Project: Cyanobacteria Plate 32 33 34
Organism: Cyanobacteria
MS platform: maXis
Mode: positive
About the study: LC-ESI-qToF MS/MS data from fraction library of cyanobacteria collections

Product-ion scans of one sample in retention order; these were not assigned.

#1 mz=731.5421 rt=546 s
731.5419(24%) 729.5485(3%) 715.5209(5%) 714.5148(10%) 277.2162(3%) 233.1893(2%) 201.1679(12%) 200.1650(100%) 156.1391(4%) 144.1020(2%)

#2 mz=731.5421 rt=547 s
731.5411(31%) 729.5457(3%) 716.5172(2%) 715.5159(12%) 714.5178(17%) 233.1907(3%) 202.1688(3%) 201.1675(12%) 200.1648(100%) 156.1381(5%) 144.1023(2%)

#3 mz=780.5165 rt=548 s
780.5199(100%) 778.4797(10%) 777.5519(9%) 777.4724(17%) 776.5696(13%) 733.5854(10%) 733.4483(9%) 693.4172(8%) 684.4006(9%) 611.4196(8%) 611.3354(10%) 605.4805(8%) 603.4625(13%) 509.3940(15%) 371.1677(10%) 314.2721(9%) 313.2731(16%) 273.1839(8%) 211.1457(8%) 201.1662(8%) 200.1682(16%) 183.1156(13%) 174.1364(8%) 159.1154(9%) 143.1428(18%) 137.0988(18%) 128.0579(9%) 95.0852(8%)

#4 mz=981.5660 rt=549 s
981.5663(100%) 979.6016(10%) 978.6983(5%) 977.6314(4%) 977.5767(4%) 820.5108(4%) 819.4980(7%) 707.3710(4%) 705.3487(8%) 680.3419(4%) 679.3301(14%) 637.4742(4%) 360.2587(6%) 359.2555(6%) 347.0950(4%) 334.2514(4%) 333.2426(10%) 313.2113(8%) 285.2222(7%) 233.1564(6%) 173.1321(4%)

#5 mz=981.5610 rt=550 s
981.5615(100%) 979.5942(6%) 978.6440(5%) 820.5056(6%) 819.4977(5%) 707.3509(4%) 705.3415(9%) 681.3274(6%) 680.3376(9%) 679.3297(28%) 636.4685(5%) 635.4588(6%) 405.1421(4%) 360.2567(6%) 347.0918(4%) 334.2471(5%) 333.2435(11%) 285.2157(6%) 242.1754(4%) 233.1545(23%) 201.1673(6%) 175.1480(5%) 161.1289(9%) 159.1166(6%) 135.1145(7%)

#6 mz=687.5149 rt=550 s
687.5152(25%) 671.4893(7%) 670.4900(23%) 202.1759(2%) 201.1679(15%) 200.1645(100%) 157.1398(3%) 156.1393(5%) 144.1031(5%)

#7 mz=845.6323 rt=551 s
845.6323(100%) 843.4932(5%) 842.5759(3%) 842.4731(3%) 841.4966(4%) 807.5145(3%) 806.5314(2%) 635.4684(2%) 633.4722(2%) 601.4730(2%) 569.4570(2%) 497.3109(5%) 335.2553(5%) 267.2134(3%) 147.1193(4%) 143.1445(3%) 93.0702(2%)

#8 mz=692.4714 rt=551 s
692.4715(100%) 690.5144(1%) 689.5189(2%) 688.5211(1%) 672.4841(2%) 671.4960(2%) 519.3278(1%) 514.4814(1%) 458.2753(1%) 376.2559(1%) 313.2740(1%) 310.1978(1%) 285.1530(1%) 209.1376(1%) 202.1705(2%) 201.1678(4%) 200.1639(5%) 156.1359(1%) 155.0679(1%) 151.1319(1%)

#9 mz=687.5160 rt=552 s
687.5172(19%) 672.4933(4%) 671.4911(8%) 670.4889(22%) 201.1691(12%) 200.1651(100%) 156.1371(6%) 144.1026(3%)

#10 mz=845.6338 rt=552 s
845.6329(100%) 843.4802(1%) 842.4803(1%) 841.4877(2%) 807.5234(2%) 805.4968(1%) 701.5062(1%) 635.4716(2%) 374.2267(1%) 335.2568(2%) 333.2391(1%) 313.2705(1%) 285.0753(1%) 259.2026(1%) 230.9882(2%) 197.1287(1%) 195.1389(1%) 163.1483(1%) 163.1107(2%) 144.1497(1%) 143.1417(2%) 131.0850(2%) 107.0840(1%)

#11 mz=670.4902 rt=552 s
670.4920(5%) 667.4337(9%) 655.5295(7%) 491.3746(8%) 313.2735(7%) 277.2177(4%) 201.1696(12%) 200.1647(100%) 144.0657(14%)

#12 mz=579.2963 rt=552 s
579.2948(100%) 577.4285(4%) 561.4460(5%) 560.4233(6%) 551.2993(6%) 550.2587(5%) 535.2617(4%) 534.2678(5%) 533.2565(32%) 523.2571(4%) 522.2651(5%) 521.2176(4%) 517.9155(4%) 504.4832(6%) 478.2254(6%) 461.2326(7%) 460.2182(7%) 450.2356(4%) 449.2343(10%) 447.2170(5%) 446.2098(4%) 288.2670(4%) 285.2570(5%) 194.1206(4%) 121.0986(4%)

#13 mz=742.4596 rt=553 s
742.4576(100%) 740.4957(19%) 740.4193(25%) 739.5048(19%) 738.5062(10%) 583.4268(11%) 559.4277(11%) 545.4217(12%) 536.3307(26%) 535.3304(37%) 476.2675(10%) 467.4423(11%) 319.2292(10%) 313.2786(11%) 311.2523(22%) 275.2038(13%) 229.1403(10%) 215.1509(10%) 177.1242(16%) 173.1325(13%) 127.0377(21%) 91.0538(18%)

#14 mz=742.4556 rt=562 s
742.4542(100%) 740.4149(11%) 739.5238(10%) 730.3691(13%) 724.5437(20%) 723.5481(12%) 722.5480(11%) 561.5092(11%) 560.5140(13%) 559.4340(22%) 535.3262(22%) 493.2624(9%) 491.2604(37%) 358.8035(12%) 351.2675(12%) 333.2336(9%) 313.2706(15%) 311.2575(18%) 305.2119(12%) 285.2426(16%) 275.2018(9%) 260.2398(19%) 257.1932(12%) 243.0824(8%) 239.1797(8%) 229.1383(8%) 134.1007(8%) 105.0678(12%)

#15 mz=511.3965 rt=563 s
511.3967(100%) 142.9369(11%)

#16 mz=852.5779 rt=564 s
852.5782(39%) 850.5465(6%) 849.5690(10%) 727.3923(5%) 687.3687(7%) 647.3349(8%) 278.1838(9%) 277.1772(20%) 235.1578(9%) 234.1552(20%) 233.1529(100%) 135.0686(6%)

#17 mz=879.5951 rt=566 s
879.5962(12%) 313.2756(3%) 277.2157(2%) 219.1360(2%) 218.1396(4%) 217.1442(14%) 216.1415(100%)

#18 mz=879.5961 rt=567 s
879.5939(16%) 877.5211(4%) 876.5944(2%) 278.2235(2%) 259.2022(3%) 219.1437(3%) 218.1396(6%) 217.1466(17%) 216.1418(100%) 200.1582(3%) 198.0683(3%) 160.0757(4%)

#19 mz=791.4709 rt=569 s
791.4692(100%) 789.5133(17%) 787.4857(12%) 771.5008(7%) 629.4669(7%) 628.4587(14%) 627.4679(7%) 544.2972(9%) 543.2902(26%) 490.2509(9%) 489.2431(35%) 429.2460(9%) 360.2622(7%) 351.2521(8%) 341.3089(7%) 312.2615(7%) 311.2565(15%) 309.2538(12%) 306.2132(10%) 305.2116(10%) 277.1792(7%) 199.1450(8%) 188.1585(11%) 161.1359(8%) 161.0959(10%) 145.0488(8%) 133.1022(7%) 105.0678(11%)

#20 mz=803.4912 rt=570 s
803.4930(100%) 801.5216(9%) 759.4586(5%) 597.3654(4%) 585.4384(5%) 548.2424(5%) 547.2498(9%) 507.4000(4%) 498.3150(8%) 497.3080(40%) 495.2903(6%) 475.3286(7%) 409.2747(6%) 367.2309(5%) 349.2335(5%) 329.1686(11%) 315.1038(6%) 313.2716(26%) 311.2580(5%) 303.0709(11%) 275.2009(4%) 243.0809(4%) 239.2381(8%) 233.1499(7%) 185.1582(6%) 167.1387(5%) 157.1034(7%) 109.0971(6%)

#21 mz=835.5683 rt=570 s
835.5626(19%) 833.5311(4%) 832.5992(3%) 832.5221(4%) 831.5281(2%) 314.2754(4%) 313.2711(4%) 277.2122(2%) 218.1395(6%) 217.1445(10%) 216.1415(100%) 160.0796(5%)

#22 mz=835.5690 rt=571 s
835.5700(17%) 832.5219(2%) 831.5227(2%) 729.4187(2%) 497.3036(2%) 313.2765(3%) 218.1366(5%) 217.1447(12%) 216.1417(100%) 200.1666(2%)

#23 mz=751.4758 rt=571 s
751.4750(100%) 749.5116(5%) 749.4713(3%) 748.5143(7%) 747.5126(4%) 729.5051(3%) 692.4592(4%) 691.4504(6%) 653.3990(3%) 588.4730(5%) 587.4684(10%) 469.2740(5%) 403.2439(3%) 401.2258(5%) 359.2998(3%) 314.2816(5%) 313.2733(4%) 311.2576(9%) 299.2498(4%) 285.2426(4%) 257.1954(3%) 197.1284(3%) 185.1289(3%) 171.1143(3%) 151.1115(3%) 117.0707(3%)

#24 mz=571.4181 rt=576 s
571.4182(100%) 169.1028(6%)

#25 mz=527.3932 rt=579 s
527.3888(100%) 149.1338(4%)

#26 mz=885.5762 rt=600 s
885.5732(12%) 883.5914(11%) 882.6063(8%) 497.3037(7%) 496.3049(38%) 495.3005(100%) 494.5677(6%) 414.2715(17%) 413.2659(52%) 286.9644(6%) 239.2411(6%)

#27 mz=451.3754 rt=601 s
451.3741(22%) 414.2660(31%) 413.3362(10%) 413.2675(100%) 301.1371(6%) 189.0198(7%)

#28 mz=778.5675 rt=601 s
651.3719(15%) 614.4832(7%) 603.4584(16%) 569.3356(7%) 547.4744(12%) 497.3045(7%) 467.3697(27%) 415.2803(9%) 414.2718(19%) 413.2664(100%) 393.2978(79%) 386.3463(9%) 371.3174(20%) 347.2169(8%) 314.2731(12%) 313.3355(9%) 313.2734(77%) 311.2611(10%) 310.2445(7%) 309.2429(10%) 301.1390(17%) 229.1409(8%) 201.0741(8%) 201.0356(8%) 189.0185(8%) 149.0249(14%) 129.0733(8%) 119.0842(8%)

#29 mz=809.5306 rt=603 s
809.5280(23%) 807.5233(100%) 806.5023(10%) 805.5043(11%) 789.5129(8%) 721.4388(6%) 720.4398(22%) 719.4348(34%) 681.4126(6%) 678.4254(5%) 640.3777(8%) 639.3723(6%) 638.3925(6%) 637.3967(8%) 570.3415(8%) 569.3298(21%) 498.3076(7%) 497.3110(31%) 463.1907(6%) 423.2002(5%) 416.2785(7%) 415.2725(16%) 414.2708(20%) 413.2663(20%) 373.1115(6%) 315.1017(7%) 313.2735(6%) 185.0418(7%)

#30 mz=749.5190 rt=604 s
749.5189(5%) 590.4854(5%) 589.4839(18%) 588.4706(2%) 587.4672(8%) 585.4448(3%) 441.2656(2%) 415.2734(8%) 414.2699(25%) 413.2666(100%) 360.3293(4%) 333.2420(7%) 314.2780(5%) 313.2749(14%) 311.2610(3%) 302.1428(4%) 301.1392(15%) 259.2069(10%) 257.1905(3%) 241.1938(3%) 239.1779(2%) 189.0194(2%) 171.1198(3%) 161.1322(4%) 157.0981(2%) 145.0997(4%) 131.0860(3%) 121.1002(2%)

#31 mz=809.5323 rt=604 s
809.5305(23%) 807.5242(100%) 806.5122(13%) 805.5099(9%) 789.5051(8%) 720.4359(13%) 719.4359(37%) 678.4334(5%) 641.3812(6%) 640.3691(7%) 637.3940(10%) 597.3586(6%) 583.3517(6%) 570.3315(11%) 569.3299(14%) 498.3136(7%) 497.3087(29%) 416.2702(9%) 415.2711(18%) 415.1612(6%) 414.2703(19%) 413.2674(18%) 373.1126(7%) 343.1302(6%) 314.2731(6%) 313.2725(17%) 301.0869(8%) 239.1453(6%)

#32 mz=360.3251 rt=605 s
360.3227(100%) 360.2418(12%) 359.2434(8%) 359.2133(7%)

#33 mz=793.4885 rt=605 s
793.4885(100%) 791.5272(61%) 790.5137(9%) 789.5131(7%) 611.4627(5%) 544.3007(5%) 543.2944(14%) 535.2880(9%) 517.2805(10%) 498.3155(7%) 497.3124(13%) 492.2696(7%) 491.2643(21%) 393.2978(4%) 333.2431(11%) 314.2732(5%) 313.2750(5%) 308.2355(6%) 307.2296(6%) 272.2072(5%) 243.0863(5%) 197.1316(4%) 175.1510(5%) 175.0142(5%) 149.0247(6%) 147.1115(5%) 109.1030(4%) 107.0883(6%)

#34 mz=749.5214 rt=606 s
749.5202(9%) 715.4998(5%) 714.5043(4%) 590.4865(7%) 589.4834(24%) 588.4755(5%) 587.4667(8%) 415.2759(4%) 414.2708(24%) 413.2679(100%) 360.3245(4%) 349.2380(4%) 314.2751(8%) 313.2763(24%) 311.2576(4%) 301.1403(13%) 259.2061(11%) 257.1909(4%) 241.1954(6%) 239.1785(6%) 217.1661(4%) 175.1488(5%) 171.1152(4%) 161.1325(4%) 133.1014(5%) 129.0688(4%) 119.0826(4%) 105.0700(4%)

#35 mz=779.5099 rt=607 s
779.5097(20%) 681.4200(24%) 548.4741(6%) 547.4738(8%) 468.3759(12%) 467.3735(6%) 414.2671(8%) 413.2657(48%) 394.2956(7%) 394.2547(7%) 393.2968(100%) 347.2305(6%) 333.2443(8%) 314.2784(7%) 313.2750(33%) 311.2566(6%) 309.2415(11%) 301.1411(9%) 271.1713(7%) 239.2344(7%) 229.1412(7%) 183.0997(6%) 149.0277(10%) 147.0779(7%) 145.0992(6%) 135.1184(6%) 129.0536(6%) 121.1020(7%)

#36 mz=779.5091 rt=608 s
779.5173(13%) 682.4285(5%) 681.4196(11%) 548.4815(5%) 547.4707(5%) 497.3142(5%) 477.2955(8%) 467.3684(9%) 414.2693(17%) 413.3355(6%) 413.2666(48%) 393.2978(100%) 325.2722(10%) 314.2768(13%) 313.2719(27%) 309.2430(9%) 305.2197(7%) 301.1432(7%) 301.0871(6%) 227.1374(6%) 197.1306(12%) 171.1172(7%) 169.1029(7%) 161.1348(7%) 157.1051(5%) 109.1000(7%) 109.0668(9%) 107.0882(5%)

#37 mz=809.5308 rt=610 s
809.5330(29%) 807.5207(100%) 805.5092(8%) 790.5027(7%) 789.5155(11%) 719.4410(12%) 681.4070(13%) 680.4026(27%) 679.4043(88%) 670.3804(8%) 639.3760(8%) 638.3980(8%) 569.3276(7%) 498.3126(8%) 497.3091(36%) 475.3275(7%) 416.2689(11%) 415.2703(23%) 414.2715(22%) 413.2644(20%) 383.1660(12%) 359.2589(7%) 333.2428(16%) 313.2764(9%) 301.0936(12%) 175.1500(7%) 135.0779(8%) 97.0270(11%)

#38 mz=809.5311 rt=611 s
809.5320(41%) 807.5221(100%) 792.5275(8%) 790.5104(16%) 681.4080(8%) 680.4070(17%) 679.4020(36%) 637.3908(11%) 635.4737(14%) 613.3737(12%) 598.3638(8%) 570.3300(14%) 569.3286(24%) 498.3072(16%) 497.3098(33%) 415.2722(11%) 414.2692(28%) 413.2661(37%) 373.1063(8%) 343.1345(10%) 315.1053(22%) 313.2714(24%) 301.0898(9%) 240.2406(13%) 239.2355(8%) 201.0321(8%) 199.1467(8%) 175.1443(10%)

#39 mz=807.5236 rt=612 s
807.5237(43%) 805.5172(6%) 789.5089(5%) 719.4263(9%) 681.4150(4%) 680.4069(4%) 679.4066(11%) 597.3646(4%) 570.3294(7%) 569.3311(17%) 498.3130(4%) 497.3065(18%) 419.3141(3%) 416.2775(4%) 415.2719(13%) 415.1545(4%) 414.2711(53%) 413.2679(100%) 343.1343(6%) 315.1064(5%) 314.2795(4%) 313.2725(8%) 301.1411(10%) 301.0901(4%) 275.2008(3%) 189.0181(5%) 185.0427(4%) 159.1175(3%)

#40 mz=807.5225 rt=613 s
807.5217(71%) 805.4995(7%) 719.4334(4%) 680.4093(4%) 679.3996(10%) 639.3844(4%) 627.3751(6%) 570.3310(10%) 569.3287(23%) 498.3085(7%) 497.3077(15%) 432.2865(4%) 415.2733(12%) 415.1563(5%) 414.2694(48%) 413.2661(100%) 373.1122(5%) 344.1405(5%) 343.1356(4%) 333.2015(5%) 315.1033(8%) 314.2746(6%) 313.2710(9%) 301.1383(10%) 301.0886(7%) 260.2090(4%) 185.0427(4%) 117.0703(5%)

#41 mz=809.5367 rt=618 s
809.5347(83%) 807.5211(100%) 791.5215(18%) 722.4580(16%) 721.4471(21%) 719.4387(10%) 679.4132(13%) 640.3713(14%) 639.3674(73%) 583.3276(10%) 570.3282(18%) 569.3246(31%) 553.2916(11%) 548.4413(9%) 498.3156(14%) 497.3066(32%) 415.1538(10%) 413.2092(10%) 373.1101(8%) 359.2572(10%) 335.2214(10%) 333.2386(8%) 314.2823(10%) 313.2718(16%) 301.0873(13%) 239.2361(8%) 201.0341(14%) 121.0984(11%)

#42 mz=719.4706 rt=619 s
719.4723(100%) 493.2782(4%) 492.2687(5%) 491.2637(18%) 470.2940(5%) 469.2793(9%) 307.2218(7%) 286.2494(6%) 285.2424(4%) 243.0843(5%) 234.1886(4%) 233.1887(3%) 211.2033(3%) 203.0592(3%) 157.1041(3%) 135.1184(4%)

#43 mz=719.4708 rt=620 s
719.4713(100%) 717.4291(3%) 716.5588(4%) 697.5596(4%) 518.4239(5%) 492.2675(5%) 491.2603(39%) 470.2810(3%) 469.2753(12%) 308.2358(3%) 307.2315(6%) 286.2491(5%) 285.2409(6%) 263.2599(4%) 251.2612(4%) 243.0827(3%) 234.1940(5%) 233.1906(5%) 203.0514(7%) 135.1182(3%) 109.0648(5%) 101.0253(3%)

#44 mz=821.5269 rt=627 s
821.5294(100%) 819.5018(12%) 818.5580(15%) 817.5618(7%) 638.4052(5%) 591.2584(12%) 543.2856(7%) 520.2880(5%) 519.2704(11%) 517.2798(15%) 313.2735(9%)

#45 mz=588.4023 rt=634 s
588.4029(100%) 574.3889(1%) 570.4580(2%) 549.3887(2%) 548.3973(2%) 547.4573(1%) 547.3950(8%) 546.4768(2%) 546.3906(30%) 515.3517(7%) 495.4205(1%) 394.2573(2%) 392.2430(4%) 358.2588(2%) 351.1616(1%) 346.2525(2%) 339.2867(1%) 335.2603(1%) 313.2719(3%) 311.2589(5%) 259.2072(2%) 195.1319(1%) 173.1335(1%) 162.1380(2%) 161.1341(1%) 153.0891(1%) 131.0892(1%) 109.1006(1%)

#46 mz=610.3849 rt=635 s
610.3832(100%) 608.4267(4%) 607.4134(7%) 590.4779(5%) 341.2733(3%) 309.2427(4%) 307.2273(5%)

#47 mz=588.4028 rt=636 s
588.4019(100%) 569.4559(1%) 549.3920(1%) 548.3938(4%) 547.3926(10%) 546.3907(24%) 517.3487(1%) 516.3531(1%) 515.3478(6%) 393.2468(1%) 392.2418(3%) 359.2613(1%) 358.2534(2%) 351.1587(1%) 334.2502(1%) 333.2427(1%) 313.2724(1%) 311.2591(2%) 309.1448(1%) 259.2061(1%) 197.1621(1%) 175.1461(1%) 161.1308(1%) 109.0998(1%)

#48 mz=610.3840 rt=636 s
610.3832(100%) 608.4173(2%) 607.4174(3%) 307.2213(2%) 164.9190(2%) 145.0999(2%) 135.1182(2%)

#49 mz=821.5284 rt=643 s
821.5280(100%) 819.5822(10%) 818.5806(6%) 545.3074(6%) 544.3064(7%) 520.3126(6%) 519.3004(6%) 518.2763(9%) 517.2780(9%) 423.2790(9%) 421.3315(6%) 173.1302(5%)

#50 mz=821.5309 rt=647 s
821.5308(100%) 819.5513(7%) 819.2263(5%) 543.3056(5%) 519.2897(8%) 518.2786(10%) 517.2856(5%) 353.2669(5%) 165.1286(6%) 146.1064(7%)

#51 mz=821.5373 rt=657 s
821.5375(100%) 819.5598(2%) 817.5934(1%) 817.5276(1%) 780.1738(1%) 695.4044(2%) 667.4057(1%) 621.4915(1%) 549.3487(2%) 545.2295(1%) 544.2976(1%) 543.2892(1%) 521.3056(3%) 519.2950(1%) 495.2919(1%) 337.2755(4%) 335.2549(1%) 319.2262(1%) 163.0775(1%) 135.1186(1%)
